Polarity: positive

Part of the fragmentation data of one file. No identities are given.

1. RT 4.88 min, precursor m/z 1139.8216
245.1293   3; 249.1247   1; 277.1198   1; 374.1721   3; 487.2579   1
1085.1371   1; 1085.4736   1; 1104.4781   1; 1104.8119   1; 1124.8126   1
1130.1636   4; 1130.5010   4; 1130.8325   1; 1133.4940   3; 1133.8243   4
1134.1591   3; 1134.4833   1; 1139.8311   100

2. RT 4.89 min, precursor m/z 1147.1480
245.1303   3; 277.1200   1; 374.1716   3; 1112.1345   1; 1132.8232   1
1137.4973   1; 1141.1421   1; 1141.4852   1; 1147.1604   100

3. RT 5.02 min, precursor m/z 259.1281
96.8567   5; 96.8636   15; 229.1181   3; 259.1288   100

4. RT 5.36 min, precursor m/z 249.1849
249.1849   100

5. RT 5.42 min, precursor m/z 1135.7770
1072.7488   8; 1073.0819   8; 1073.4211   5; 1092.0840   13; 1092.4193   12
1092.7465   6; 1120.4495   16; 1120.7795   13; 1121.1056   8; 1123.7758   10
1124.1064   16; 1124.4396   12; 1129.7795   74; 1130.1127   100; 1130.4430   60
1130.7764   12

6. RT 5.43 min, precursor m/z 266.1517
77.1038   44; 96.8621   100; 127.8440   57; 169.0941   50

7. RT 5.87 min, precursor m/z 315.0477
64.0212   17; 72.9552   21; 76.8977   19; 96.8592   50; 107.0507   18
239.1901   15; 315.0474   100

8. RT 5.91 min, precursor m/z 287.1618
66.0601   5; 96.8611   13; 113.0607   9; 183.8822   5; 287.1624   100

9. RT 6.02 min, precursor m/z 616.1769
96.8591   4; 96.8643   4; 182.8388   3; 289.7259   4; 462.2906   3
498.1489   17; 535.4761   3; 557.1647   28; 616.1788   100

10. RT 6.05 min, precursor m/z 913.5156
913.5156   100

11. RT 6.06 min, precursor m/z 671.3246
671.3246   100

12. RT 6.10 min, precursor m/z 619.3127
619.3127   100

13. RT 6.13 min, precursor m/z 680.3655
680.3655   100

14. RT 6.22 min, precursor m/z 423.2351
96.8635   10; 112.8400   1; 127.0371   1; 172.9851   1; 195.0999   2
317.3133   1; 319.1115   1; 359.4415   1; 420.0376   1; 423.2366   100

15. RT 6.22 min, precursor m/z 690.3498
690.3498   100

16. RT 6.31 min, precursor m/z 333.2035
73.0606   6; 77.9798   4; 78.0629   4; 96.8596   13; 182.0980   4
333.2043   100

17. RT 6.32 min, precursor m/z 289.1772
51.9293   10; 58.9576   9; 74.0740   15; 96.8584   14; 96.8636   14
125.8355   10; 127.0394   23; 139.0788   11; 271.1687   34; 277.7038   10
289.1776   100

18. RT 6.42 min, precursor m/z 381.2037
316.2846   100; 317.2879   20; 338.2664   6

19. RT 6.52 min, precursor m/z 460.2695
415.2117   62; 416.2151   18; 432.2384   100; 433.2417   27; 434.2444   5
437.1936   43; 438.1970   11; 446.2539   15; 447.2573   4; 453.1675   19
454.1710   5; 460.2695   76

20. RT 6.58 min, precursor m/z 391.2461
57.0711   4; 65.0839   1; 65.9556   2; 69.9459   1; 71.0868   3
89.0985   1; 96.8638   11; 137.1130   2; 149.0243   31; 167.0341   4
234.0882   2; 275.3462   2; 281.3379   1; 299.9796   1; 382.8536   2
391.2479   100

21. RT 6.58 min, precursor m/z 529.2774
96.8627   9; 242.2150   4; 307.1935   4; 365.2301   47; 529.2782   100

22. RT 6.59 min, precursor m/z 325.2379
325.2379   100

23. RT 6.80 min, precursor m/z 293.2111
293.2112   100

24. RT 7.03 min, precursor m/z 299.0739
96.8597   32; 162.9705   23; 218.1231   21; 295.1997   21; 299.0741   100

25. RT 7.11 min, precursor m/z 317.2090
56.8014   9; 63.4429   8; 66.5758   8; 67.2564   10; 69.3217   8
71.7720   8; 163.2183   9; 286.9911   9; 299.2007   26; 317.2092   100

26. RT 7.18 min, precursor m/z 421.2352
124.0879   13; 138.0671   13; 139.9888   17; 140.0690   26; 141.9595   11
144.9831   12; 182.9863   19; 184.9867   24; 200.2021   13; 303.1972   11
373.2549   94; 374.2582   27; 381.2447   16; 391.2654   100; 392.2688   29
408.2683   37; 409.2740   18; 421.2373   21

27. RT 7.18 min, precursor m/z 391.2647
373.2546   98; 374.2580   30; 391.2647   100

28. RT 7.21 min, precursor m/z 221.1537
165.0911   59; 221.1537   100

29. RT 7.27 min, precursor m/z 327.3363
124.0869   19; 138.0660   30; 139.9876   27; 140.0679   38; 140.9955   9
141.9584   13; 141.9831   11; 144.9819   15; 146.0809   10; 154.0608   12
171.1488   14; 181.1219   20; 182.9848   28; 184.9852   44; 186.9806   16
194.1172   10; 221.1531   15; 327.3362   100

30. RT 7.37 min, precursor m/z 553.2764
532.3479   100; 537.3031   98; 553.2764   10

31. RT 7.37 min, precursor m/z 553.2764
72.9638   5; 96.8620   15; 142.8549   4; 362.7509   4; 450.7718   3
553.2793   100

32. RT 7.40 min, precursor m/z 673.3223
79.0040   8; 96.8592   14; 96.8643   10; 243.2163   9; 309.0903   9
317.2052   10; 390.2215   9; 466.8089   9; 516.5027   10; 673.3234   100

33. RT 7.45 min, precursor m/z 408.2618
407.2577   100; 408.2618   37

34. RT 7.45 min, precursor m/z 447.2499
407.2577   92; 425.2679   96; 426.2712   32; 447.2499   100

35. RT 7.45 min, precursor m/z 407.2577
407.2577   100

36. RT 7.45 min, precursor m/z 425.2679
407.2577   96; 425.2679   100

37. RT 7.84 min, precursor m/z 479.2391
61.0868   11; 77.9969   11; 96.8584   41; 96.8652   20; 245.0905   11
479.2415   100

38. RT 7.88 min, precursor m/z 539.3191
50.9497   2; 59.9216   3; 59.9248   5; 81.0196   2; 96.8624   4
291.8224   2; 310.1400   2; 392.9536   2; 539.3200   100

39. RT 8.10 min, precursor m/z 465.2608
311.2576   100; 465.2608   93

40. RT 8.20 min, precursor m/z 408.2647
408.2647   100

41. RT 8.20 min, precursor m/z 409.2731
408.2643   8; 409.2731   100

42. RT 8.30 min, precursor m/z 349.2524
349.2524   100

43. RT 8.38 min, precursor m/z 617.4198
55.0554   59; 83.0866   98; 96.8580   100; 96.8651   93; 97.0659   89
105.0707   57; 107.0863   61; 119.0863   74; 121.1020   72; 125.0971   43
131.0860   44; 133.1016   49; 145.1019   53; 157.1019   48; 159.1174   51
165.0920   50; 221.1543   91; 617.4191   53

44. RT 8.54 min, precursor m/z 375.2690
375.2690   100

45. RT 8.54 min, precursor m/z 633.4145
139.9880   5; 144.9822   6; 184.9856   9; 299.2007   6; 375.2685   56
376.2718   16; 392.2709   12; 393.2787   100; 394.2822   29; 512.4158   5
556.4421   7; 581.3992   10; 582.4025   5; 599.4098   7; 600.4681   6
615.4042   10; 616.4094   6; 617.4183   7

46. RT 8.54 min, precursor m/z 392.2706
375.2684   100; 376.2716   30; 392.2706   38

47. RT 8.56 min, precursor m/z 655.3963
299.2005   100; 299.7022   40; 655.3964   80

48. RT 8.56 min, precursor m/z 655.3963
96.8584   21; 96.8651   14; 194.9929   4; 292.3425   4; 433.2410   5
447.2563   6; 447.7319   4; 452.2120   4; 539.3177   18; 549.3211   5
597.3621   10; 614.0801   4; 655.3977   100

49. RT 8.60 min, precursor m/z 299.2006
299.2006   100

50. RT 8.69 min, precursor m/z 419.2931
81.0706   38; 93.0709   58; 96.8608   73; 105.0706   78; 107.0863   51
109.0656   100; 119.0863   83; 133.1015   76; 145.1014   79; 157.1017   71
159.1172   47; 171.1181   39; 175.1496   38; 183.1185   58; 185.1330   43
187.1495   53; 209.1339   38; 419.2939   73

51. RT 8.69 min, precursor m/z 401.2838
401.2838   100

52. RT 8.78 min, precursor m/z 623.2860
96.8598   17; 96.8657   8; 109.9253   4; 242.2518   4; 277.7784   4
282.7934   4; 336.8025   4; 345.6886   5; 448.1833   6; 476.2204   5
563.2646   24; 623.2894   100

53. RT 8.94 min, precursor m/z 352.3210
352.3210   100

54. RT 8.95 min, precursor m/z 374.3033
352.3211   100; 374.3033   77

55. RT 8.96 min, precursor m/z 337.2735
337.2735   100

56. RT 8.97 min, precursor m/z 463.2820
463.2820   100

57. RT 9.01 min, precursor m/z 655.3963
655.3963   100

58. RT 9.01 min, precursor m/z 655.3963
96.8615   12; 142.8881   5; 237.2653   5; 291.9363   6; 433.2365   21
539.3187   20; 563.3338   6; 597.3610   15; 608.6461   6; 655.3991   100

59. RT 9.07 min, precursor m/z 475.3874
194.1160   100

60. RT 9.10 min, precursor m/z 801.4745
61.0295   43; 67.0555   27; 73.0297   39; 79.0555   41; 85.0298   43
91.0402   31; 91.0553   32; 93.0707   39; 96.8606   40; 97.0295   38
148.9253   25; 237.1715   26; 333.2069   58; 491.2652   79; 551.2803   28
761.5950   26; 790.7477   24; 801.4858   100
